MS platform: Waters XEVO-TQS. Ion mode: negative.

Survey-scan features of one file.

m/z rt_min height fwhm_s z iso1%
154.478 12.30 4.1e6 66 - -
135.911 12.30 3.8e6 126 - -
310.941 12.30 3.7e6 150 - -
421.047 12.30 3.5e6 79 - -
284.182 12.30 3.4e6 140 - -
421.240 12.30 3.2e6 66 - -
420.599 12.30 2.7e6 87 - -
198.909 12.30 2.3e6 29 - -
297.050 12.30 2.3e6 58 - -
94.488 12.34 7.6e6 129 - -
324.833 12.34 4.3e6 163 - -
264.977 12.34 3.4e6 105 - -
339.301 12.34 2.9e6 24 - -
424.952 12.34 2.3e6 34 - -
424.888 12.34 2.3e6 26 - -
118.817 12.38 6.0e6 92 - -
172.532 12.38 6.0e6 103 - -
135.975 12.38 4.0e6 108 - -
284.054 12.38 4.0e6 142 - -
311.198 12.38 3.5e6 119 - -
292.697 12.38 3.2e6 90 - -
119.329 12.38 3.1e6 142 - -
157.231 12.38 2.9e6 190 - -
293.081 12.38 2.8e6 82 - -
220.996 12.38 2.5e6 34 - -
296.730 12.38 2.4e6 50 - -
292.761 12.38 1.9e6 55 - -
292.889 12.43 4.1e6 50 - -
311.070 12.43 3.5e6 145 - -
284.374 12.43 3.0e6 140 - -
174.965 12.43 2.7e6 18 - -
296.858 12.43 2.3e6 37 - -
279.125 12.43 2.0e6 24 - -
176.822 12.43 2.0e6 21 - -
77.137 12.47 6.5e6 100 - -
197.244 12.47 4.8e6 53 - -
136.168 12.47 2.8e6 121 - -
452.542 12.47 2.1e6 32 - -
173.044 12.52 8.1e6 105 - -
154.926 12.52 6.0e6 55 - -
154.542 12.52 5.3e6 34 - -
232.775 12.52 3.0e6 63 - -
421.368 12.52 3.0e6 111 - -
240.906 12.52 2.4e6 29 - -
498.759 12.52 1.8e6 21 - -
154.606 12.56 5.0e6 111 - -
338.917 12.56 4.6e6 50 - -
135.655 12.56 4.1e6 58 - -
311.133 12.56 3.4e6 142 - -
420.855 12.56 3.3e6 153 - -
220.932 12.56 2.8e6 50 - -
176.886 12.56 2.7e6 58 - -
262.800 12.56 2.2e6 32 - -
425.208 12.56 2.0e6 16 - -
172.596 12.60 8.0e6 82 - -
172.660 12.60 7.3e6 137 - -
154.862 12.60 5.3e6 105 - -
154.670 12.60 5.2e6 71 - -
325.025 12.60 4.3e6 87 - -
284.118 12.60 3.3e6 74 - -
310.685 12.60 3.2e6 142 - -
451.582 12.60 2.7e6 37 - -
157.295 12.60 2.4e6 50 - -
399.219 12.60 2.3e6 24 - -
240.970 12.60 2.2e6 24 - -
326.177 12.60 1.9e6 13 - -
146.667 12.60 1.6e6 40 - -
173.172 12.65 8.7e6 42 - -
172.788 12.65 7.7e6 132 - -
173.236 12.65 5.2e6 61 - -
265.041 12.65 4.5e6 174 - -
135.783 12.65 4.5e6 76 - -
297.114 12.65 4.4e6 29 - -
256.142 12.65 4.3e6 18 - -
311.262 12.65 4.1e6 92 - -
479.427 12.65 4.0e6 21 - -
196.476 12.65 3.9e6 79 - -
232.839 12.65 3.2e6 37 - -
154.414 12.65 3.1e6 95 - -
221.060 12.65 2.9e6 29 - -
135.527 12.65 2.9e6 105 - -
198.973 12.65 2.8e6 40 - -
296.794 12.65 2.6e6 47 - -
150.445 12.65 2.1e6 47 - -
151.405 12.65 2.0e6 18 - -
479.683 12.65 2.0e6 13 - -
232.903 12.65 1.9e6 16 - -
172.404 12.69 3.9e6 111 - -
421.240 12.69 3.1e6 61 - -
339.365 12.69 3.0e6 121 - -
173.300 12.74 3.8e6 84 - -
196.604 12.74 3.8e6 134 - -
283.798 12.74 2.7e6 34 - -
253.005 12.74 2.5e6 21 - -
280.853 12.74 2.3e6 16 - -
293.145 12.74 2.3e6 50 - -
298.714 12.74 1.9e6 18 - -
176.950 12.78 3.8e6 55 - -
311.390 12.78 3.3e6 84 - -
293.017 12.78 3.0e6 34 - -
292.889 12.78 2.3e6 18 - -
156.847 12.82 4.2e6 158 - -
156.527 12.82 3.7e6 95 - -
136.104 12.82 3.7e6 90 - -
136.040 12.82 3.6e6 137 - -
425.144 12.82 2.9e6 24 - -
117.153 12.82 2.8e6 26 - -
324.641 12.82 2.8e6 153 - -
421.432 12.82 2.3e6 24 - -
284.566 12.82 2.2e6 21 - -
336.932 12.82 2.2e6 29 - -
138.152 12.82 2.1e6 16 - -
157.039 12.87 4.8e6 129 - -
325.409 12.87 3.1e6 132 - -
241.098 12.87 2.8e6 71 - -
339.173 12.87 2.8e6 145 - -
292.953 12.87 2.3e6 32 - -
252.813 12.87 2.0e6 34 - -
199.037 12.87 2.0e6 34 - -
156.591 12.91 4.2e6 103 - -
421.111 12.91 3.0e6 140 - -
284.246 12.91 2.3e6 37 - -
240.842 12.91 2.3e6 29 - -
198.845 12.91 2.0e6 16 - -
239.113 12.91 1.6e6 16 - -
172.916 12.96 7.5e6 140 - -
157.103 12.96 5.2e6 61 - -
256.078 12.96 3.7e6 108 - -
420.663 12.96 2.6e6 32 - -
116.769 12.96 2.5e6 58 - -
179.575 12.96 2.1e6 55 - -
170.996 12.96 1.7e6 47 - -
420.983 13.00 2.6e6 50 - -
233.031 13.00 2.6e6 37 - -
176.694 13.00 2.3e6 40 - -
151.405 13.00 2.3e6 18 - -
220.996 13.00 2.2e6 13 - -
498.951 13.00 2.2e6 13 - -
292.761 13.00 1.9e6 26 - -
155.118 13.04 4.7e6 79 - -
256.334 13.04 4.1e6 126 - -
135.847 13.04 4.1e6 40 - -
240.906 13.04 3.4e6 18 - -
310.621 13.04 2.9e6 18 - -
254.478 13.04 2.5e6 21 - -
280.917 13.04 2.1e6 13 - -
180.343 13.04 2.1e6 34 - -
253.005 13.09 2.3e6 16 - -
293.209 13.09 2.3e6 34 - -
399.027 13.13 2.5e6 32 - -
135.591 13.13 2.4e6 24 - -
339.301 13.13 2.2e6 13 - -
177.078 13.13 2.2e6 47 - -
265.361 13.13 2.0e6 29 - -
240.714 13.13 1.8e6 24 - -
498.567 13.18 2.8e6 171 - -
292.825 13.18 1.9e6 37 - -
338.725 13.22 2.8e6 177 - -
176.886 13.22 2.4e6 50 - -
498.375 13.22 2.2e6 21 - -
451.646 13.22 2.1e6 29 - -
239.049 13.22 2.0e6 34 - -
399.155 13.26 3.5e6 24 - -
398.771 13.26 2.9e6 18 - -
352.936 13.26 2.9e6 37 - -
399.219 13.26 2.8e6 29 - -
232.647 13.26 2.4e6 21 - -
292.633 13.26 2.2e6 18 - -
279.061 13.26 2.1e6 18 - -
117.025 13.31 3.2e6 18 - -
179.767 13.31 2.8e6 111 - -
339.365 13.31 2.7e6 21 - -
141.353 13.31 2.5e6 18 - -
420.599 13.31 2.5e6 37 - -
253.069 13.31 2.4e6 26 - -
398.643 13.35 3.6e6 26 - -
397.106 13.35 2.8e6 26 - -
116.576 13.35 2.1e6 69 - -
478.979 13.40 3.1e6 40 - -
252.877 13.40 3.0e6 42 - -
232.775 13.40 2.6e6 58 - -
177.014 13.40 2.6e6 29 - -
339.237 13.40 2.3e6 37 - -
276.628 13.40 2.1e6 26 - -
336.612 13.40 1.9e6 21 - -
397.042 13.40 1.6e6 16 - -
135.975 13.44 2.9e6 61 - -
421.368 13.44 2.3e6 34 - -
310.749 13.44 2.2e6 18 - -
192.891 13.44 1.7e6 26 - -
498.695 13.48 3.3e6 95 - -
146.667 13.48 3.0e6 45 - -
325.473 13.48 2.5e6 95 - -
77.137 13.48 2.4e6 47 - -
576.340 13.48 2.1e6 34 - -
179.639 13.48 2.0e6 24 - -
180.215 13.53 3.7e6 53 - -
264.721 13.53 2.6e6 24 - -
281.109 13.53 2.5e6 26 - -
135.655 13.53 1.8e6 16 - -
256.655 13.57 2.8e6 53 - -
170.932 13.57 2.4e6 26 - -
196.540 13.57 2.3e6 37 - -
270.674 13.57 2.1e6 24 - -
176.630 13.57 2.0e6 18 - -
146.923 13.61 3.0e6 90 - -
338.789 13.61 3.0e6 108 - -
283.862 13.61 2.8e6 79 - -
136.168 13.61 2.7e6 47 - -
299.162 13.61 2.4e6 58 - -
284.438 13.61 2.4e6 40 - -
479.427 13.61 2.4e6 26 - -
176.950 13.61 2.3e6 34 - -
116.640 13.61 2.2e6 26 - -
499.207 13.61 2.2e6 18 - -
232.839 13.61 2.0e6 26 - -
180.087 13.66 3.7e6 37 - -
146.795 13.66 3.5e6 55 - -
498.503 13.66 2.9e6 74 - -
203.070 13.66 2.4e6 24 - -
220.740 13.66 1.7e6 42 - -
396.658 13.66 1.6e6 18 - -
256.718 13.70 3.0e6 79 - -
311.262 13.70 2.6e6 40 - -
398.835 13.70 2.4e6 11 - -
396.786 13.70 2.0e6 45 - -
632.284 13.75 3.0e6 18 - -
499.015 13.75 2.5e6 47 - -
218.051 13.75 2.5e6 32 - -
338.853 13.75 2.5e6 29 - -
232.647 13.75 2.1e6 16 - -
374.637 13.75 1.9e6 26 - -
176.822 13.79 3.5e6 29 - -
339.173 13.79 2.8e6 47 - -
311.198 13.83 3.3e6 42 - -
253.133 13.88 3.5e6 40 - -
202.814 13.88 3.2e6 26 - -
265.105 13.88 3.0e6 37 - -
420.791 13.88 3.0e6 55 - -
284.118 13.88 2.9e6 66 - -
399.283 13.88 2.5e6 24 - -
264.913 13.88 2.4e6 45 - -
252.685 13.88 2.4e6 24 - -
298.522 13.88 2.4e6 11 - -
192.827 13.88 1.7e6 24 - -
339.045 13.92 3.4e6 140 - -
175.285 13.92 2.5e6 37 - -
256.975 13.92 2.1e6 26 - -
202.110 13.92 2.0e6 40 - -
232.967 13.92 1.9e6 21 - -
292.697 13.92 1.8e6 16 - -
452.670 13.92 1.6e6 16 - -
337.060 13.97 3.5e6 21 - -
116.640 13.97 3.0e6 37 - -
192.635 13.97 2.1e6 58 - -
116.576 13.97 1.7e6 40 - -
136.104 14.01 3.2e6 58 - -
240.714 14.01 2.2e6 34 - -
176.694 14.01 2.2e6 26 - -
201.918 14.01 2.1e6 55 - -
172.340 14.01 1.8e6 32 - -
293.273 14.05 2.7e6 21 - -
284.054 14.05 2.5e6 47 - -
240.842 14.05 2.2e6 47 - -
352.744 14.05 2.1e6 29 - -
252.749 14.05 2.0e6 16 - -
192.955 14.05 1.8e6 26 - -
283.798 14.10 2.9e6 50 - -
237.257 14.10 2.7e6 45 - -
256.847 14.10 2.4e6 24 - -
293.145 14.10 1.8e6 21 - -
176.758 14.14 3.4e6 124 - -
284.310 14.14 2.5e6 21 - -
219.779 14.14 2.4e6 45 - -
314.975 14.14 2.1e6 18 - -
381.039 14.14 2.1e6 55 - -
276.884 14.14 2.0e6 21 - -
398.579 14.14 1.9e6 21 - -
174.453 14.19 2.4e6 42 - -
238.793 14.19 2.2e6 53 - -
311.326 14.19 2.0e6 11 - -
299.226 14.23 3.4e6 53 - -
220.036 14.23 3.2e6 32 - -
192.699 14.23 3.0e6 53 - -
232.839 14.23 2.4e6 18 - -
201.406 14.27 3.1e6 58 - -
136.040 14.27 3.0e6 47 - -
338.597 14.27 2.4e6 16 - -
274.836 14.27 2.2e6 37 - -
375.021 14.27 2.2e6 40 - -
310.877 14.27 2.1e6 32 - -
156.591 14.27 2.1e6 26 - -
170.996 14.27 1.6e6 18 - -
94.488 14.32 2.9e6 13 - -
325.025 14.32 1.9e6 29 - -
201.982 14.36 2.6e6 18 - -
420.919 14.36 2.5e6 45 - -
374.957 14.36 2.3e6 34 - -
196.732 14.36 2.0e6 21 - -
374.893 14.36 1.8e6 16 - -
421.304 14.41 2.7e6 29 - -
374.765 14.41 2.2e6 21 - -
396.978 14.41 1.9e6 24 - -
180.279 14.41 1.8e6 13 - -
264.977 14.41 1.7e6 18 - -
239.113 14.41 1.4e6 26 - -
398.835 14.45 2.7e6 16 - -
265.233 14.49 2.5e6 13 - -
396.850 14.49 1.9e6 18 - -
240.906 14.49 1.8e6 47 - -
398.963 14.54 2.9e6 34 - -
380.847 14.54 2.4e6 26 - -
398.515 14.54 2.1e6 24 - -
176.950 14.54 2.1e6 18 - -
168.947 14.54 1.9e6 16 - -
236.489 14.58 2.6e6 69 - -
498.631 14.58 2.2e6 55 - -
95.256 14.58 2.0e6 32 - -
173.300 14.58 1.9e6 21 - -
158.896 14.58 1.6e6 21 - -
219.011 14.58 1.6e6 18 - -
77.009 14.62 2.7e6 24 - -
197.052 14.62 2.6e6 61 - -
374.637 14.62 2.3e6 32 - -
451.582 14.62 2.3e6 37 - -
632.412 14.67 2.6e6 18 - -
176.822 14.67 2.6e6 26 - -
238.665 14.67 1.7e6 21 - -
